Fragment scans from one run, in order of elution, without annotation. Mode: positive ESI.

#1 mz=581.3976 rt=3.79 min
ion at 109.0609, 100; ion at 119.0478, 26; ion at 135.0448, 17; ion at 143.0509, 18; ion at 145.0670, 23; ion at 147.0465, 28; ion at 149.0635, 21; ion at 157.0690, 31; ion at 173.1031, 19; ion at 195.0907, 18; ion at 197.1059, 28; ion at 207.0915, 18; ion at 215.1185, 19; ion at 221.1088, 18

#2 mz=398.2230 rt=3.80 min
ion at 148.9901, 100; ion at 149.9937, 10; ion at 239.0715, 7; ion at 240.0802, 46; ion at 241.0834, 10; ion at 250.0632, 7; ion at 252.0449, 9; ion at 266.0615, 19; ion at 267.0687, 17; ion at 268.0771, 26; ion at 269.0835, 9; ion at 296.1109, 9; ion at 369.1813, 8; ion at 398.2233, 44

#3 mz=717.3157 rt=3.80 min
ion at 511.2660, 18; ion at 555.2568, 24; ion at 556.2624, 16; ion at 581.2747, 14; ion at 598.2751, 34; ion at 599.2827, 18; ion at 613.3008, 14; ion at 625.2617, 37; ion at 626.2683, 16; ion at 653.2651, 14; ion at 685.2877, 72; ion at 686.2925, 31; ion at 699.3066, 22; ion at 717.3157, 100

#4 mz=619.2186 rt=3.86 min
ion at 317.0984, 40; ion at 472.2208, 100; ion at 473.2229, 37; ion at 474.2352, 31; ion at 477.9831, 27; ion at 488.2164, 22; ion at 497.1938, 19; ion at 498.1986, 30; ion at 532.2071, 76; ion at 533.2097, 27; ion at 534.2203, 21; ion at 540.0036, 69; ion at 558.0173, 18; ion at 619.2200, 55

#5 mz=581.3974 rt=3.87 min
ion at 107.0461, 32; ion at 131.0493, 32; ion at 139.0768, 60; ion at 143.0517, 42; ion at 145.0679, 34; ion at 157.0696, 100; ion at 171.0861, 46; ion at 173.1044, 31; ion at 183.0874, 59; ion at 185.1033, 44; ion at 199.1226, 33; ion at 209.1067, 75; ion at 221.1106, 30; ion at 223.1240, 44

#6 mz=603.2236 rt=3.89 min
ion at 177.0979, 16; ion at 483.2132, 14; ion at 498.1998, 72; ion at 499.2064, 90; ion at 500.2127, 41; ion at 501.2173, 18; ion at 527.2031, 100; ion at 528.2064, 42; ion at 529.2137, 25; ion at 531.2339, 18; ion at 544.2037, 16; ion at 559.2316, 16; ion at 591.2576, 17; ion at 603.2242, 88

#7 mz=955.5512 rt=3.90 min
ion at 555.1854, 38; ion at 556.1885, 19; ion at 572.1890, 42; ion at 573.1947, 38; ion at 574.1943, 15; ion at 627.2099, 75; ion at 628.2121, 37; ion at 629.2106, 17; ion at 645.2204, 100; ion at 646.2223, 52; ion at 647.2213, 27; ion at 677.2479, 50; ion at 678.2505, 27; ion at 955.5496, 16

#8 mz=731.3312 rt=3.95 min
ion at 184.0452, 100; ion at 185.0488, 6; ion at 438.2338, 3; ion at 597.2696, 7; ion at 598.2742, 6; ion at 612.2927, 5; ion at 613.3002, 6; ion at 639.2802, 3; ion at 656.2872, 6; ion at 657.2907, 6; ion at 667.2781, 5; ion at 699.3045, 25; ion at 700.3090, 11; ion at 731.3326, 39

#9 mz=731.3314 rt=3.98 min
ion at 184.0451, 100; ion at 185.0485, 6; ion at 589.4229, 3; ion at 597.2690, 7; ion at 598.2726, 4; ion at 612.2939, 4; ion at 613.2980, 3; ion at 656.2848, 4; ion at 657.2930, 8; ion at 667.2769, 4; ion at 699.3048, 35; ion at 700.3087, 15; ion at 701.3107, 3; ion at 731.3325, 16

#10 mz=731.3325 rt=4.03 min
ion at 184.0453, 100; ion at 185.0487, 6; ion at 581.2728, 3; ion at 597.2703, 9; ion at 598.2766, 6; ion at 612.2932, 4; ion at 613.3008, 7; ion at 614.3056, 3; ion at 656.2852, 7; ion at 657.2930, 6; ion at 699.3048, 24; ion at 700.3096, 9; ion at 701.3121, 3; ion at 731.3323, 32

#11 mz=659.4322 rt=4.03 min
ion at 510.2577, 21; ion at 511.2644, 27; ion at 521.2510, 17; ion at 537.2473, 61; ion at 538.2519, 40; ion at 553.2774, 29; ion at 581.2755, 45; ion at 582.2780, 21; ion at 597.2703, 75; ion at 598.2751, 47; ion at 613.3022, 100; ion at 614.3051, 42; ion at 625.2664, 70; ion at 626.2697, 31

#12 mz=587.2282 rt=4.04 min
ion at 455.2164, 6; ion at 482.2021, 6; ion at 483.2130, 15; ion at 484.2176, 8; ion at 485.2231, 4; ion at 500.2159, 4; ion at 511.2081, 17; ion at 512.2114, 6; ion at 513.2222, 4; ion at 527.2035, 12; ion at 528.2084, 5; ion at 543.2364, 14; ion at 544.2393, 6; ion at 587.2278, 100

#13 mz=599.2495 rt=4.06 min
ion at 115.0478, 12; ion at 165.0623, 9; ion at 221.1288, 9; ion at 425.1917, 20; ion at 426.1880, 8; ion at 451.2055, 17; ion at 484.2411, 16; ion at 511.2327, 11; ion at 512.2386, 100; ion at 513.2408, 27; ion at 539.2263, 86; ion at 540.2327, 26; ion at 582.2171, 8; ion at 599.2497, 56

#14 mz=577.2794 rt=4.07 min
ion at 121.0631, 4; ion at 145.0675, 4; ion at 151.0416, 3; ion at 157.0697, 5; ion at 165.0595, 6; ion at 169.0706, 4; ion at 183.0879, 4; ion at 195.0907, 4; ion at 197.1057, 3; ion at 207.1108, 4; ion at 221.1285, 5; ion at 489.3306, 12; ion at 504.2485, 3; ion at 577.2797, 100

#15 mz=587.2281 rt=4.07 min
ion at 455.2183, 7; ion at 456.2205, 5; ion at 482.2030, 7; ion at 483.2126, 16; ion at 484.2169, 11; ion at 511.2104, 20; ion at 512.2136, 6; ion at 525.2454, 13; ion at 527.2043, 13; ion at 528.2103, 5; ion at 543.2372, 14; ion at 544.2414, 6; ion at 585.2691, 16; ion at 587.2285, 100

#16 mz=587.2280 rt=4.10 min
ion at 157.0687, 7; ion at 455.2162, 7; ion at 482.2044, 6; ion at 483.2104, 15; ion at 484.2169, 10; ion at 500.2211, 5; ion at 511.2082, 20; ion at 512.2126, 6; ion at 513.2230, 5; ion at 527.2028, 14; ion at 528.2064, 6; ion at 543.2352, 18; ion at 544.2389, 7; ion at 587.2291, 100

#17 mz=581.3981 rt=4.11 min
ion at 119.0472, 47; ion at 145.0676, 38; ion at 151.0425, 45; ion at 157.0695, 56; ion at 165.0598, 68; ion at 171.0869, 43; ion at 183.0890, 46; ion at 197.1053, 40; ion at 207.0930, 38; ion at 209.1079, 44; ion at 221.1297, 64; ion at 489.3319, 100; ion at 490.3352, 37; ion at 581.3981, 84

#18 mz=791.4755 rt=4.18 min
ion at 90.9955, 1; ion at 133.0653, 1; ion at 184.0452, 16; ion at 243.0651, 1; ion at 305.1962, 2; ion at 359.2455, 1; ion at 467.2559, 1; ion at 489.2404, 23; ion at 490.2448, 5; ion at 491.2479, 1; ion at 543.2907, 9; ion at 544.2914, 2; ion at 613.4215, 1; ion at 791.4752, 100

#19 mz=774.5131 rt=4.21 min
ion at 86.0515, 4; ion at 121.0650, 3; ion at 146.9484, 12; ion at 184.0452, 100; ion at 185.0491, 4; ion at 201.1400, 3; ion at 267.1930, 5; ion at 309.2254, 18; ion at 310.2309, 3; ion at 595.4717, 11; ion at 596.4706, 3; ion at 607.2829, 5; ion at 719.4648, 5; ion at 774.5140, 5

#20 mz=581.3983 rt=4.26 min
ion at 119.0472, 44; ion at 145.0678, 48; ion at 151.0428, 48; ion at 157.0682, 60; ion at 165.0603, 85; ion at 171.0863, 45; ion at 173.1026, 43; ion at 183.0898, 50; ion at 197.1055, 45; ion at 207.1123, 44; ion at 221.1123, 51; ion at 221.1286, 67; ion at 489.3312, 100; ion at 581.3959, 85

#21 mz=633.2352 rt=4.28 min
ion at 459.2157, 5; ion at 503.2376, 4; ion at 531.2009, 7; ion at 535.2681, 13; ion at 545.2520, 100; ion at 546.2555, 10; ion at 563.2636, 20; ion at 573.2480, 34; ion at 577.2828, 4; ion at 605.2753, 59; ion at 606.2792, 6; ion at 630.2789, 18; ion at 631.2816, 4; ion at 633.2350, 17

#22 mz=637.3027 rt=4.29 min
ion at 535.2667, 12; ion at 545.2518, 100; ion at 546.2562, 36; ion at 547.2574, 12; ion at 563.2621, 22; ion at 564.2659, 9; ion at 573.2470, 36; ion at 574.2513, 15; ion at 605.2750, 56; ion at 606.2781, 35; ion at 607.2745, 5; ion at 634.2386, 11; ion at 635.2549, 7; ion at 637.3024, 75

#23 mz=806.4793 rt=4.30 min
ion at 120.9284, 4; ion at 146.9478, 7; ion at 163.9787, 9; ion at 184.0449, 100; ion at 185.0481, 5; ion at 186.0490, 4; ion at 621.4872, 6; ion at 643.4694, 3; ion at 665.4557, 14; ion at 666.4564, 11; ion at 745.4760, 3; ion at 763.4337, 6; ion at 804.5564, 4; ion at 806.4751, 6

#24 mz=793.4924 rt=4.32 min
ion at 90.9947, 1; ion at 184.0441, 3; ion at 233.1651, 1; ion at 307.2123, 2; ion at 308.2154, 1; ion at 469.2746, 1; ion at 489.2392, 1; ion at 491.2572, 18; ion at 492.2604, 5; ion at 493.2590, 1; ion at 543.2896, 7; ion at 544.2963, 2; ion at 791.4780, 1; ion at 793.4910, 100

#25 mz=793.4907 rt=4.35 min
ion at 84.9834, 1; ion at 90.9938, 1; ion at 135.0793, 1; ion at 184.0451, 5; ion at 243.0615, 1; ion at 307.2122, 2; ion at 308.2123, 1; ion at 469.2678, 1; ion at 491.2561, 21; ion at 492.2587, 6; ion at 493.2630, 1; ion at 543.2903, 9; ion at 544.2917, 3; ion at 793.4906, 100

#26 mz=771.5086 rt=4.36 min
ion at 93.0262, 11; ion at 131.0489, 15; ion at 133.0650, 18; ion at 135.0810, 21; ion at 173.1002, 10; ion at 184.0459, 82; ion at 215.1560, 11; ion at 267.1910, 17; ion at 285.2037, 19; ion at 305.1960, 10; ion at 307.2110, 100; ion at 308.2157, 23; ion at 359.2451, 18; ion at 609.4489, 16

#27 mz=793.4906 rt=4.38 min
ion at 90.9940, 1; ion at 146.9491, 2; ion at 184.0451, 12; ion at 203.0272, 1; ion at 307.2115, 2; ion at 489.2412, 1; ion at 491.2580, 22; ion at 492.2601, 4; ion at 543.2916, 10; ion at 544.2967, 2; ion at 545.3046, 2; ion at 615.4355, 2; ion at 791.4775, 3; ion at 793.4908, 100

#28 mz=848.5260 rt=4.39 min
ion at 86.0513, 5; ion at 146.9483, 45; ion at 164.9610, 5; ion at 184.0427, 4; ion at 487.2157, 7; ion at 643.4728, 13; ion at 644.4731, 4; ion at 665.4558, 100; ion at 666.4574, 49; ion at 667.4622, 13; ion at 789.4527, 48; ion at 790.4526, 21; ion at 791.4550, 7; ion at 848.5265, 44

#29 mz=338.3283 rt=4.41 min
ion at 81.0243, 47; ion at 83.0402, 85; ion at 93.0269, 52; ion at 97.0584, 89; ion at 100.0337, 71; ion at 109.0616, 45; ion at 111.0397, 60; ion at 114.0527, 69; ion at 121.0636, 83; ion at 128.0698, 46; ion at 135.0812, 100; ion at 149.0988, 89; ion at 303.2881, 45; ion at 338.3286, 76

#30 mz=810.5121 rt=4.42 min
ion at 79.0079, 6; ion at 105.0294, 9; ion at 117.0320, 6; ion at 131.0487, 14; ion at 133.0646, 6; ion at 145.0667, 9; ion at 184.0450, 42; ion at 201.1378, 6; ion at 354.2668, 7; ion at 385.2630, 28; ion at 386.2655, 9; ion at 669.4887, 100; ion at 670.4919, 44; ion at 671.4975, 11

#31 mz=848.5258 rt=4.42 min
ion at 86.0520, 5; ion at 146.9485, 35; ion at 164.9623, 5; ion at 184.0446, 5; ion at 487.2181, 6; ion at 643.4719, 9; ion at 644.4760, 5; ion at 665.4556, 100; ion at 666.4608, 47; ion at 667.4635, 12; ion at 789.4514, 44; ion at 790.4555, 19; ion at 791.4580, 5; ion at 848.5269, 40

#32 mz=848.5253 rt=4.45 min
ion at 86.0515, 5; ion at 146.9479, 44; ion at 164.9623, 7; ion at 184.0436, 6; ion at 359.2438, 9; ion at 643.4730, 12; ion at 644.4723, 6; ion at 665.4558, 100; ion at 666.4572, 50; ion at 667.4626, 7; ion at 789.4489, 32; ion at 790.4516, 23; ion at 791.4597, 6; ion at 848.5274, 35

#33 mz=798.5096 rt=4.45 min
ion at 146.9484, 72; ion at 164.9628, 6; ion at 184.0448, 45; ion at 593.4554, 17; ion at 594.4556, 11; ion at 615.4376, 100; ion at 616.4388, 42; ion at 617.4468, 13; ion at 739.4355, 49; ion at 740.4380, 22; ion at 741.4456, 9; ion at 795.5048, 73; ion at 796.5124, 44; ion at 798.5107, 61

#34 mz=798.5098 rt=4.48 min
ion at 86.0517, 6; ion at 146.9486, 37; ion at 184.0450, 37; ion at 491.2563, 6; ion at 493.2740, 12; ion at 543.2947, 7; ion at 593.4562, 11; ion at 615.4375, 59; ion at 616.4415, 22; ion at 739.4339, 24; ion at 740.4390, 12; ion at 795.5070, 100; ion at 796.5088, 73; ion at 798.5101, 36

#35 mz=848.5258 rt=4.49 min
ion at 146.9482, 34; ion at 184.0446, 10; ion at 355.0573, 7; ion at 643.4661, 11; ion at 644.4689, 8; ion at 665.4550, 100; ion at 666.4589, 52; ion at 667.4616, 21; ion at 789.4521, 49; ion at 790.4589, 21; ion at 791.4473, 7; ion at 795.5036, 38; ion at 845.5359, 13; ion at 848.5265, 29

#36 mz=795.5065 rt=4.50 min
ion at 146.9479, 2; ion at 184.0454, 2; ion at 309.2271, 3; ion at 310.2280, 1; ion at 471.2895, 1; ion at 491.2527, 1; ion at 493.2722, 21; ion at 494.2743, 5; ion at 543.2894, 8; ion at 544.2923, 2; ion at 615.4382, 5; ion at 616.4424, 2; ion at 739.4355, 2; ion at 795.5064, 100

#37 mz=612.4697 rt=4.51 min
ion at 95.0435, 12; ion at 121.0627, 17; ion at 133.0656, 16; ion at 135.0816, 12; ion at 201.1389, 18; ion at 267.1926, 17; ion at 285.2030, 23; ion at 309.2265, 100; ion at 310.2294, 17; ion at 519.4172, 13; ion at 593.4539, 13; ion at 609.2994, 18; ion at 609.3416, 14; ion at 612.4703, 26

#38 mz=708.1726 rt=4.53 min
ion at 223.0398, 15; ion at 225.0366, 11; ion at 286.9908, 11; ion at 299.0464, 13; ion at 300.0465, 12; ion at 301.0437, 19; ion at 355.0586, 15; ion at 356.0581, 21; ion at 357.0562, 35; ion at 358.0566, 24; ion at 360.0173, 11; ion at 361.0156, 19; ion at 362.0150, 12; ion at 708.1729, 100

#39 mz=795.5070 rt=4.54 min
ion at 181.0945, 5; ion at 184.0452, 4; ion at 199.1067, 6; ion at 383.2331, 2; ion at 491.2582, 4; ion at 493.2722, 20; ion at 494.2763, 5; ion at 543.2891, 6; ion at 615.4385, 4; ion at 707.1732, 3; ion at 708.1704, 3; ion at 709.1716, 3; ion at 739.4324, 2; ion at 795.5075, 100

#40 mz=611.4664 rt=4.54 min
ion at 95.0425, 9; ion at 109.0615, 8; ion at 133.0658, 6; ion at 135.0820, 8; ion at 145.0668, 7; ion at 201.1377, 6; ion at 285.2038, 12; ion at 309.2274, 33; ion at 310.2303, 9; ion at 548.2722, 28; ion at 549.2691, 12; ion at 608.2953, 100; ion at 609.2974, 44; ion at 611.4647, 15

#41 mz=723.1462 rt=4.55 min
ion at 184.0455, 100; ion at 185.0474, 5; ion at 469.2693, 7; ion at 470.2776, 4; ion at 491.2592, 11; ion at 492.2616, 11; ion at 495.2605, 9; ion at 551.3249, 10; ion at 552.3271, 4; ion at 607.3925, 8; ion at 685.4375, 9; ion at 719.4732, 29; ion at 720.4777, 55; ion at 721.4811, 22

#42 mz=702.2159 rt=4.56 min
ion at 167.0246, 14; ion at 184.0452, 28; ion at 223.0400, 44; ion at 225.0199, 23; ion at 284.9921, 31; ion at 299.0459, 55; ion at 300.0450, 13; ion at 355.0578, 100; ion at 356.0581, 29; ion at 357.0571, 21; ion at 359.0174, 49; ion at 360.0172, 19; ion at 371.0896, 16; ion at 429.0804, 19

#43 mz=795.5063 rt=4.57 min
ion at 133.0632, 3; ion at 146.9473, 4; ion at 184.0458, 10; ion at 309.2265, 3; ion at 493.2744, 22; ion at 494.2762, 8; ion at 543.2884, 8; ion at 544.2891, 4; ion at 615.4382, 9; ion at 616.4426, 4; ion at 739.4283, 5; ion at 740.4326, 2; ion at 793.4922, 5; ion at 795.5072, 100

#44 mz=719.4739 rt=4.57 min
ion at 184.0452, 34; ion at 307.2116, 13; ion at 311.2431, 35; ion at 469.2645, 16; ion at 491.2545, 28; ion at 492.2601, 8; ion at 495.2627, 28; ion at 496.2679, 10; ion at 551.3267, 30; ion at 552.3316, 10; ion at 607.3876, 24; ion at 608.3976, 8; ion at 663.4622, 10; ion at 719.4731, 100

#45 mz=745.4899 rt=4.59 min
ion at 146.9476, 2; ion at 184.0456, 5; ion at 243.0620, 1; ion at 307.2121, 1; ion at 311.2422, 2; ion at 312.2480, 1; ion at 469.2726, 1; ion at 491.2565, 21; ion at 492.2581, 5; ion at 495.2880, 10; ion at 496.2945, 2; ion at 565.4198, 3; ion at 689.4171, 1; ion at 745.4898, 100

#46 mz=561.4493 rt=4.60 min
ion at 121.0638, 8; ion at 135.0826, 9; ion at 149.0996, 10; ion at 175.1175, 6; ion at 215.1532, 7; ion at 233.1694, 13; ion at 307.2128, 15; ion at 311.2454, 42; ion at 543.4380, 17; ion at 544.4377, 7; ion at 558.4391, 100; ion at 559.3949, 8; ion at 559.4418, 32; ion at 561.4438, 7

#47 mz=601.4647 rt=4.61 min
ion at 124.0488, 11; ion at 157.0636, 6; ion at 181.0521, 6; ion at 193.0528, 7; ion at 206.1425, 7; ion at 221.1293, 6; ion at 237.0879, 7; ion at 279.1630, 7; ion at 295.0992, 6; ion at 329.1442, 9; ion at 455.2086, 7; ion at 599.2952, 7; ion at 599.4213, 6; ion at 601.4653, 100

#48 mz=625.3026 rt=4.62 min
ion at 463.2064, 9; ion at 475.2072, 5; ion at 490.2311, 5; ion at 491.2037, 16; ion at 492.2075, 5; ion at 551.2627, 56; ion at 552.2664, 21; ion at 578.2513, 30; ion at 579.2549, 12; ion at 593.2746, 11; ion at 594.2785, 5; ion at 622.0283, 21; ion at 623.0311, 5; ion at 625.3022, 100

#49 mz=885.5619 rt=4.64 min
ion at 285.2211, 1; ion at 312.2446, 1; ion at 495.2872, 1; ion at 608.2572, 1; ion at 609.2687, 3; ion at 610.2782, 1; ion at 631.3279, 4; ion at 632.3345, 1; ion at 657.3468, 8; ion at 658.3502, 2; ion at 659.3615, 1; ion at 723.5004, 1; ion at 724.5032, 1; ion at 885.5612, 100

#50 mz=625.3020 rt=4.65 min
ion at 463.2064, 13; ion at 475.2086, 7; ion at 477.9856, 6; ion at 490.2319, 7; ion at 491.2039, 16; ion at 540.0031, 14; ion at 551.2626, 63; ion at 552.2661, 20; ion at 578.2505, 30; ion at 579.2550, 13; ion at 593.2731, 11; ion at 622.0288, 100; ion at 623.0320, 27; ion at 625.3022, 73

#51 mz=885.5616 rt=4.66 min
ion at 163.0272, 6; ion at 184.0472, 6; ion at 311.2433, 46; ion at 547.4750, 12; ion at 548.4642, 6; ion at 549.2447, 7; ion at 605.2262, 6; ion at 606.2238, 10; ion at 607.2515, 5; ion at 608.2625, 13; ion at 609.2667, 57; ion at 610.2745, 20; ion at 657.3428, 10; ion at 885.5604, 100

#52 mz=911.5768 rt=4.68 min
ion at 311.2425, 3; ion at 312.2471, 2; ion at 313.2495, 1; ion at 495.2857, 1; ion at 547.4758, 1; ion at 548.4711, 1; ion at 593.2634, 1; ion at 609.2673, 1; ion at 657.3472, 15; ion at 658.3553, 4; ion at 659.3484, 1; ion at 749.5183, 2; ion at 750.5259, 2; ion at 911.5775, 100

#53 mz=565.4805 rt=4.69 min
ion at 81.0249, 5; ion at 83.0403, 8; ion at 95.0418, 11; ion at 109.0609, 5; ion at 135.0811, 14; ion at 149.0993, 5; ion at 219.1867, 7; ion at 237.1992, 10; ion at 282.2621, 5; ion at 311.2424, 100; ion at 312.2463, 19; ion at 547.4695, 14; ion at 548.4720, 5; ion at 565.4825, 7

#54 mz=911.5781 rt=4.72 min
ion at 309.2282, 1; ion at 311.2343, 1; ion at 313.2563, 1; ion at 629.2365, 1; ion at 655.3334, 8; ion at 656.3328, 3; ion at 657.3591, 2; ion at 659.3632, 3; ion at 660.3642, 1; ion at 749.5176, 2; ion at 771.5239, 1; ion at 909.4753, 1; ion at 909.6655, 1; ion at 911.5786, 100

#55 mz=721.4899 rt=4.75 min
ion at 184.0451, 5; ion at 285.2270, 2; ion at 309.2292, 2; ion at 469.2721, 9; ion at 470.2772, 2; ion at 493.2722, 18; ion at 494.2719, 5; ion at 495.2651, 3; ion at 496.2702, 1; ion at 551.3274, 4; ion at 552.3274, 2; ion at 607.3892, 3; ion at 663.4527, 1; ion at 721.4899, 100

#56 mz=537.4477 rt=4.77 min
ion at 81.0238, 8; ion at 95.0424, 17; ion at 109.0603, 11; ion at 133.0656, 10; ion at 135.0802, 9; ion at 217.1713, 9; ion at 235.1826, 13; ion at 282.2619, 13; ion at 285.2253, 100; ion at 286.2274, 19; ion at 309.2267, 75; ion at 310.2311, 13; ion at 497.2752, 11; ion at 519.4371, 10

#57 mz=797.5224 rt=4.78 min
ion at 135.0801, 1; ion at 146.9461, 1; ion at 184.0447, 14; ion at 311.2399, 2; ion at 312.2473, 1; ion at 473.3026, 1; ion at 495.2879, 22; ion at 496.2906, 6; ion at 497.2934, 1; ion at 543.2926, 7; ion at 544.2931, 3; ion at 593.2827, 1; ion at 635.4721, 1; ion at 797.5221, 100

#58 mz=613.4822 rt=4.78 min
ion at 109.0605, 9; ion at 121.0652, 11; ion at 131.0502, 9; ion at 133.0629, 9; ion at 147.0853, 11; ion at 201.1378, 18; ion at 223.0373, 10; ion at 267.1896, 27; ion at 285.2058, 30; ion at 299.0457, 18; ion at 311.2422, 100; ion at 312.2472, 18; ion at 359.2455, 12; ion at 613.4881, 17

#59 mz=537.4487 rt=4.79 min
ion at 123.0035, 14; ion at 123.0424, 16; ion at 124.0473, 14; ion at 181.0569, 14; ion at 251.0252, 19; ion at 282.2633, 64; ion at 285.2233, 100; ion at 286.2256, 13; ion at 307.0953, 17; ion at 309.2255, 57; ion at 363.1610, 57; ion at 364.1613, 16; ion at 497.2718, 28; ion at 519.4399, 13

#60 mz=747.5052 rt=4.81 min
ion at 109.0624, 1; ion at 121.0637, 1; ion at 127.0045, 1; ion at 184.0454, 14; ion at 309.2264, 2; ion at 310.2329, 1; ion at 311.2409, 1; ion at 471.2862, 1; ion at 493.2730, 19; ion at 494.2771, 5; ion at 495.2872, 11; ion at 496.2903, 2; ion at 565.4205, 1; ion at 747.5054, 100

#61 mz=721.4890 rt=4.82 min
ion at 184.0450, 17; ion at 309.2286, 5; ion at 311.2388, 4; ion at 469.2712, 11; ion at 493.2722, 25; ion at 494.2754, 4; ion at 495.2626, 12; ion at 551.3232, 14; ion at 552.3299, 4; ion at 607.3906, 10; ion at 608.3982, 3; ion at 663.4572, 5; ion at 685.4438, 4; ion at 721.4894, 100

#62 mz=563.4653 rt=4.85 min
ion at 81.0231, 14; ion at 95.0425, 19; ion at 135.0810, 20; ion at 137.0977, 11; ion at 217.1687, 13; ion at 261.2039, 16; ion at 285.2261, 30; ion at 309.2262, 38; ion at 310.2931, 14; ion at 311.2431, 100; ion at 312.2470, 18; ion at 335.2457, 22; ion at 545.4536, 19; ion at 561.3965, 12

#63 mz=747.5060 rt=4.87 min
ion at 88.0665, 2; ion at 146.9477, 4; ion at 184.0448, 62; ion at 185.0478, 2; ion at 311.2440, 5; ion at 491.2507, 2; ion at 493.2717, 19; ion at 494.2761, 6; ion at 495.2867, 10; ion at 519.2882, 2; ion at 543.4389, 3; ion at 547.4625, 2; ion at 565.4183, 7; ion at 747.5055, 100

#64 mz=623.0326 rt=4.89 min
ion at 290.9106, 6; ion at 331.9417, 10; ion at 393.9591, 17; ion at 413.9686, 14; ion at 415.9646, 10; ion at 455.9820, 18; ion at 457.9759, 5; ion at 475.9874, 18; ion at 477.9837, 32; ion at 540.0035, 83; ion at 541.0082, 10; ion at 558.0150, 23; ion at 621.4080, 5; ion at 623.0317, 100

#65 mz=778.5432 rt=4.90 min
ion at 184.0452, 100; ion at 185.0486, 5; ion at 223.0401, 5; ion at 284.9915, 6; ion at 299.0450, 11; ion at 300.0456, 3; ion at 355.0574, 21; ion at 356.0597, 7; ion at 357.0562, 5; ion at 359.0165, 9; ion at 360.0179, 4; ion at 371.0909, 6; ion at 429.0817, 5; ion at 778.5426, 4

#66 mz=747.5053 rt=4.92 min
ion at 167.0250, 5; ion at 184.0449, 12; ion at 239.0733, 3; ion at 299.0452, 8; ion at 300.0453, 6; ion at 301.0429, 10; ion at 302.0433, 4; ion at 359.0160, 3; ion at 361.0139, 6; ion at 362.0141, 3; ion at 491.2566, 19; ion at 492.2599, 4; ion at 497.3051, 10; ion at 747.5052, 100

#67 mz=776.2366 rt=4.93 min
ion at 167.0251, 13; ion at 184.0451, 76; ion at 223.0400, 33; ion at 225.0203, 14; ion at 284.9918, 27; ion at 299.0453, 57; ion at 300.0467, 15; ion at 355.0576, 100; ion at 356.0582, 34; ion at 357.0555, 21; ion at 359.0164, 46; ion at 360.0169, 15; ion at 371.0902, 28; ion at 429.0811, 22

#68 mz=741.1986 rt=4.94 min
ion at 149.0118, 14; ion at 167.0249, 45; ion at 225.0193, 21; ion at 239.0733, 31; ion at 281.0328, 10; ion at 284.9918, 10; ion at 299.0452, 100; ion at 300.0461, 25; ion at 301.0434, 13; ion at 344.9630, 15; ion at 355.0576, 16; ion at 359.0162, 52; ion at 360.0171, 16; ion at 415.0279, 19

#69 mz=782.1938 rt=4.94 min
ion at 184.0449, 100; ion at 185.0485, 8; ion at 223.0404, 3; ion at 299.0458, 5; ion at 300.0461, 3; ion at 301.0441, 5; ion at 355.0573, 7; ion at 356.0579, 7; ion at 357.0561, 10; ion at 358.0556, 5; ion at 361.0152, 5; ion at 373.0877, 3; ion at 778.5441, 3; ion at 782.1930, 31

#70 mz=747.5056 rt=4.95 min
ion at 167.0246, 10; ion at 168.0243, 5; ion at 184.0450, 51; ion at 225.0210, 5; ion at 239.0718, 6; ion at 299.0450, 11; ion at 300.0441, 8; ion at 301.0425, 17; ion at 360.0205, 5; ion at 361.0168, 10; ion at 491.2580, 19; ion at 492.2601, 5; ion at 497.3051, 9; ion at 747.5054, 100

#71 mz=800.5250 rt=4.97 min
ion at 86.0516, 8; ion at 146.9479, 64; ion at 164.9628, 7; ion at 184.0451, 64; ion at 311.2427, 9; ion at 439.2177, 6; ion at 595.4728, 18; ion at 596.4769, 7; ion at 617.4538, 100; ion at 618.4586, 42; ion at 619.4586, 11; ion at 741.4491, 41; ion at 742.4540, 17; ion at 800.5275, 57

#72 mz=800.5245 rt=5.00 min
ion at 86.0513, 8; ion at 146.9483, 72; ion at 184.0446, 42; ion at 311.2428, 9; ion at 439.2140, 6; ion at 595.4684, 22; ion at 596.4754, 10; ion at 617.4530, 100; ion at 618.4568, 47; ion at 619.4625, 8; ion at 741.4501, 47; ion at 742.4523, 21; ion at 743.4572, 7; ion at 800.5251, 54

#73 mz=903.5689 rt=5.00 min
ion at 503.2395, 15; ion at 537.2479, 23; ion at 538.2560, 35; ion at 539.2548, 11; ion at 565.2424, 33; ion at 566.2438, 14; ion at 581.2719, 13; ion at 607.2505, 17; ion at 624.2598, 11; ion at 625.2651, 100; ion at 626.2678, 38; ion at 885.5573, 23; ion at 886.5536, 14; ion at 903.5674, 70

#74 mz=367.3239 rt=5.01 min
ion at 109.0620, 32; ion at 123.0045, 58; ion at 123.0408, 36; ion at 124.0468, 45; ion at 133.0663, 32; ion at 137.0590, 33; ion at 179.0366, 83; ion at 181.0540, 33; ion at 209.0501, 34; ion at 237.0871, 100; ion at 307.1382, 76; ion at 309.1175, 75; ion at 365.1488, 62; ion at 365.2591, 30

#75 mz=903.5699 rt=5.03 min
ion at 503.2397, 11; ion at 537.2470, 18; ion at 538.2543, 36; ion at 539.2548, 13; ion at 565.2424, 34; ion at 566.2475, 14; ion at 581.2731, 11; ion at 607.2549, 19; ion at 624.2577, 10; ion at 625.2648, 100; ion at 626.2684, 43; ion at 885.5583, 27; ion at 886.5634, 18; ion at 903.5708, 92

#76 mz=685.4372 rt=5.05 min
ion at 123.0041, 3; ion at 123.0804, 4; ion at 181.0531, 3; ion at 197.0508, 3; ion at 237.0874, 3; ion at 239.1027, 3; ion at 295.1324, 4; ion at 323.1363, 3; ion at 329.1471, 3; ion at 353.1486, 3; ion at 545.4665, 4; ion at 682.5524, 3; ion at 683.4412, 5; ion at 685.4399, 100

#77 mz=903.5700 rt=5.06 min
ion at 503.2388, 14; ion at 521.2530, 9; ion at 537.2460, 18; ion at 538.2537, 38; ion at 539.2575, 12; ion at 565.2423, 36; ion at 566.2455, 13; ion at 581.2761, 12; ion at 607.2545, 19; ion at 625.2654, 100; ion at 626.2691, 38; ion at 885.5590, 25; ion at 886.5627, 14; ion at 903.5699, 82

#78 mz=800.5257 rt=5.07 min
ion at 86.0511, 7; ion at 146.9482, 54; ion at 184.0450, 44; ion at 311.2424, 8; ion at 524.2005, 10; ion at 593.2820, 8; ion at 595.4713, 18; ion at 596.4744, 7; ion at 617.4527, 100; ion at 618.4579, 35; ion at 619.4622, 7; ion at 741.4496, 47; ion at 742.4525, 20; ion at 800.5281, 51

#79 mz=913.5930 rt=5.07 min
ion at 311.2408, 2; ion at 313.2576, 3; ion at 550.4974, 2; ion at 575.2591, 3; ion at 591.2594, 5; ion at 635.2842, 4; ion at 636.2978, 2; ion at 657.3458, 9; ion at 658.3489, 2; ion at 659.3517, 3; ion at 660.3718, 2; ion at 751.5411, 3; ion at 911.5563, 2; ion at 913.5919, 100

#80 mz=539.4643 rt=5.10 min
ion at 95.0423, 9; ion at 109.0606, 5; ion at 121.0637, 5; ion at 135.0816, 9; ion at 211.1813, 8; ion at 229.1953, 8; ion at 237.2006, 11; ion at 282.2616, 5; ion at 285.2246, 100; ion at 286.2276, 15; ion at 311.2430, 93; ion at 312.2468, 21; ion at 521.4503, 17; ion at 522.4573, 6

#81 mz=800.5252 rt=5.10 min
ion at 86.0514, 7; ion at 146.9483, 25; ion at 184.0453, 100; ion at 446.1660, 7; ion at 456.1501, 8; ion at 474.1591, 30; ion at 524.1988, 62; ion at 525.2026, 15; ion at 595.4680, 8; ion at 617.4554, 40; ion at 618.4573, 16; ion at 741.4520, 21; ion at 742.4562, 10; ion at 800.5227, 20

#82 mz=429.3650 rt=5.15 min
ion at 135.0451, 4; ion at 137.0604, 5; ion at 149.0626, 13; ion at 163.0813, 17; ion at 165.0603, 100; ion at 166.0639, 11; ion at 175.0824, 6; ion at 177.0617, 20; ion at 191.0796, 17; ion at 201.1012, 4; ion at 205.0971, 18; ion at 219.1141, 9; ion at 233.1320, 5; ion at 429.3657, 12

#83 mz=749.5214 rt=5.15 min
ion at 90.9958, 1; ion at 184.0456, 5; ion at 237.1978, 1; ion at 311.2437, 3; ion at 312.2478, 1; ion at 473.3066, 1; ion at 495.2883, 25; ion at 496.2933, 7; ion at 497.2954, 1; ion at 749.5215, 100

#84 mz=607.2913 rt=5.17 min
ion at 123.0042, 3; ion at 323.1328, 3; ion at 447.2176, 3; ion at 460.2242, 3; ion at 461.2249, 5; ion at 505.2156, 3; ion at 520.2391, 2; ion at 547.2719, 27; ion at 548.2670, 11; ion at 575.2595, 4; ion at 579.9301, 4; ion at 605.3317, 2; ion at 605.4234, 3; ion at 607.2906, 100

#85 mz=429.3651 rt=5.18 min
ion at 135.0451, 4; ion at 137.0603, 7; ion at 149.0627, 15; ion at 163.0800, 16; ion at 165.0602, 100; ion at 166.0635, 9; ion at 175.0831, 5; ion at 177.0620, 18; ion at 191.0801, 19; ion at 201.1012, 6; ion at 205.0967, 15; ion at 219.1134, 9; ion at 233.1300, 5; ion at 429.3643, 9

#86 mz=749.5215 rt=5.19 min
ion at 146.9480, 1; ion at 184.0454, 6; ion at 309.2257, 1; ion at 311.2403, 1; ion at 313.2581, 1; ion at 469.2678, 1; ion at 493.2722, 11; ion at 494.2746, 3; ion at 495.2862, 4; ion at 496.2867, 1; ion at 497.3043, 7; ion at 498.3057, 2; ion at 521.3046, 1; ion at 749.5213, 100

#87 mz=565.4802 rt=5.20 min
ion at 95.0417, 13; ion at 109.0609, 11; ion at 121.0629, 7; ion at 123.0786, 10; ion at 135.0809, 7; ion at 217.1720, 8; ion at 235.1831, 12; ion at 309.2272, 62; ion at 310.2307, 12; ion at 311.2415, 10; ion at 313.2585, 100; ion at 314.2609, 28; ion at 547.4705, 16; ion at 548.4733, 8

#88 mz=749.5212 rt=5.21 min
ion at 127.0023, 1; ion at 146.9494, 1; ion at 184.0463, 5; ion at 235.1823, 1; ion at 309.2258, 2; ion at 313.2584, 1; ion at 471.2914, 1; ion at 493.2718, 18; ion at 494.2746, 4; ion at 495.2843, 2; ion at 497.3044, 7; ion at 498.3059, 2; ion at 567.4383, 1; ion at 749.5213, 100

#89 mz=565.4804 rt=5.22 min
ion at 85.0549, 9; ion at 95.0428, 22; ion at 109.0611, 15; ion at 123.0789, 12; ion at 235.1833, 13; ion at 282.2614, 10; ion at 309.2257, 67; ion at 310.2273, 8; ion at 310.3026, 12; ion at 311.2406, 14; ion at 313.2593, 100; ion at 314.2625, 24; ion at 547.4716, 11; ion at 548.4711, 8

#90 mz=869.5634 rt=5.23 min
ion at 533.2527, 14; ion at 534.2587, 5; ion at 592.2670, 27; ion at 593.2748, 100; ion at 594.2795, 45; ion at 595.2823, 9; ion at 869.5653, 22

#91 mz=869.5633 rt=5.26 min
ion at 533.2505, 10; ion at 534.2565, 4; ion at 592.2655, 26; ion at 593.2729, 100; ion at 594.2803, 32; ion at 595.2844, 7; ion at 869.5642, 22

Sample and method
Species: Pseudo-nitzschia multistriata
Mass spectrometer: impact HD
Preparation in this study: Cells dried and extracted with methanol; supernatants extracted by C18 solid phase extraction and eluted with methanol. UPLC Kinetex C18 column, Bruker Maxis Impact Q-TOF, ESI positive mode.
Sample: material: cells (endometabolome)
Study: Pseudo-nitzschia multistriata
Tags: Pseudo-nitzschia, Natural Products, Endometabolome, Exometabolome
